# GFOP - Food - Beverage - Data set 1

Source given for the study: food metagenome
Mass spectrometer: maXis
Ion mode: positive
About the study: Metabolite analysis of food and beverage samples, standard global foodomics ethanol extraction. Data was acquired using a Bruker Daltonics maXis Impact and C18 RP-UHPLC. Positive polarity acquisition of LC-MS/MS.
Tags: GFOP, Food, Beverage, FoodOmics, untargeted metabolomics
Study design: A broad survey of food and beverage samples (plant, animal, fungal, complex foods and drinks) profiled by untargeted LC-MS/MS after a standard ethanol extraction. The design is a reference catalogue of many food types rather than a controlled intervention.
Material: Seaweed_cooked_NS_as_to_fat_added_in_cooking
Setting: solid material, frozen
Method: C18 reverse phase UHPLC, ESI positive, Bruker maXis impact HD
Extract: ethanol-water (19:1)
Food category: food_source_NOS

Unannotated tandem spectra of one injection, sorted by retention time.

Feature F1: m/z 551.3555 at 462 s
551.3570 (100)
184.0748 (30)

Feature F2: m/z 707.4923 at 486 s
707.4925 (100)
291.2337 (4)
705.4067 (2)
622.0328 (2)
184.0700 (2)
177.0951 (2)

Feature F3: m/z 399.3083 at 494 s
399.3083 (100)
337.2066 (15)
311.2963 (10)
175.0187 (4)

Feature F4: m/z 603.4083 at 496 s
603.4077 (100)
603.2990 (2)

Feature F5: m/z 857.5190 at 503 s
283.0195 (100)
184.0731 (57)
857.5159 (31)
575.5063 (22)
601.5217 (15)
576.5041 (12)
284.0240 (8)
602.5289 (6)
313.2710 (6)
597.4840 (5)
285.0197 (4)
265.0036 (4)
853.5944 (4)

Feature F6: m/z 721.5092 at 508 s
721.5100 (100)
577.5208 (65)
578.5255 (24)
135.1156 (5)
579.5086 (5)
239.2410 (4)

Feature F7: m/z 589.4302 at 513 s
589.4294 (100)
411.3637 (62)
412.3654 (16)
587.5515 (11)
558.0140 (5)

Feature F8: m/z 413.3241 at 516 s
413.3229 (100)
337.2050 (20)
339.2178 (7)
125.0010 (6)
357.2299 (5)
184.0746 (5)

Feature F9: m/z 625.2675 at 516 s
622.0298 (100)
623.0330 (25)
540.0067 (11)
558.0172 (5)
477.9895 (4)

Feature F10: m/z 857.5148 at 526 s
283.0198 (100)
857.5137 (36)
184.0737 (33)
601.5178 (30)
575.5071 (21)
602.5256 (11)
576.5090 (9)
284.0172 (5)
265.0104 (5)
285.0225 (5)
597.4905 (5)
577.5056 (4)

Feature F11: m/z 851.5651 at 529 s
851.5690 (100)
283.0195 (25)
575.5092 (22)
184.0741 (16)
576.4973 (6)
502.3356 (5)

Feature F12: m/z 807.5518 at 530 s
807.5460 (100)
146.9814 (31)
623.5036 (25)
747.5020 (19)
601.5212 (14)
748.4977 (12)
624.5057 (12)
184.0759 (8)
502.3277 (7)
86.0945 (4)
164.9889 (4)
95.0860 (4)
313.2701 (4)

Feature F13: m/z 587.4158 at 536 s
587.4138 (100)
558.0179 (4)
331.1707 (1)

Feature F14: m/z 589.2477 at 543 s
589.2461 (100)
587.2311 (56)
587.5543 (30)
558.0142 (12)
545.2616 (10)
529.2208 (10)
513.2293 (9)
483.2173 (7)
533.2487 (7)
586.0281 (6)
309.2824 (6)
484.2324 (6)
486.2341 (5)

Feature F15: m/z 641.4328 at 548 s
641.4374 (100)
171.0160 (5)

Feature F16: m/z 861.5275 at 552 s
601.5187 (100)
859.4977 (94)
283.0194 (57)
602.5203 (47)
543.2937 (25)
858.5230 (13)
544.2921 (9)
603.5259 (8)
184.0696 (8)
559.2856 (7)
265.2528 (7)
284.0258 (7)
575.5002 (7)
806.5557 (7)
557.2661 (6)
576.5067 (6)
263.2375 (6)
95.0862 (5)
285.0220 (5)
339.2907 (5)

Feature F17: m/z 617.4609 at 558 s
617.4610 (100)
540.0070 (51)
477.9881 (20)
558.0181 (17)
475.9926 (10)
393.9729 (9)
455.9893 (9)
413.9782 (6)
415.9706 (6)
331.9546 (4)
351.9565 (3)
457.9804 (3)
353.9557 (3)
291.9407 (2)

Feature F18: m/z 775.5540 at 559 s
775.5563 (100)
184.0732 (63)
313.2744 (6)
613.4879 (4)
185.0789 (3)

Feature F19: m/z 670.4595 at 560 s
670.4554 (100)
667.3964 (8)
668.3986 (6)
622.0258 (4)
575.5062 (4)

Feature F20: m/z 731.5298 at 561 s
731.5303 (100)
184.0756 (2)

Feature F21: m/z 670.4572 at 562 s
670.4564 (100)
575.5007 (11)
667.4061 (6)

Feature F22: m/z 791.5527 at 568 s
791.5497 (100)
184.0730 (72)
789.5309 (17)
185.0755 (9)
186.0795 (9)
313.2762 (7)
778.5448 (4)

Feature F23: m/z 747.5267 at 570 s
603.5351 (100)
747.5247 (89)
604.5393 (51)
605.5406 (11)
308.2967 (6)
184.0721 (4)
306.2760 (4)
309.2988 (4)

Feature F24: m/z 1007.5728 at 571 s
1007.5732 (100)
705.3490 (7)
706.3484 (3)
360.2631 (2)
359.2573 (1)
845.5180 (1)

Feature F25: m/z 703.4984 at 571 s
703.4977 (100)
699.9809 (61)
700.4807 (46)
700.9869 (16)
701.4634 (7)
602.5275 (5)
699.4836 (5)
603.5275 (4)

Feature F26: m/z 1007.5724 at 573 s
1007.5742 (100)
705.3436 (9)
601.5246 (3)
706.3428 (2)
405.9077 (2)
306.2794 (2)
359.2504 (2)
307.2867 (2)
599.4935 (2)
602.5328 (1)
308.2970 (1)

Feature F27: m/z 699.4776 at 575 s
699.4780 (100)
601.5228 (11)
599.5101 (9)
602.5193 (8)
171.1375 (7)
227.2029 (6)
600.5037 (4)

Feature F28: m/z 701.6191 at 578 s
384.3267 (100)
401.3554 (41)
665.6012 (36)
385.3293 (32)
699.4777 (21)
402.3560 (18)
666.6024 (18)
355.3027 (10)
698.4691 (9)
698.9794 (9)
699.9838 (8)
601.5163 (8)
131.0860 (6)
602.5276 (6)
667.6093 (5)

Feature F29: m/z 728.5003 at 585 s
728.4994 (100)
184.0718 (4)
563.3718 (2)

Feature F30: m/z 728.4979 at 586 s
728.5012 (100)
184.0748 (9)
157.1032 (3)
447.2982 (2)
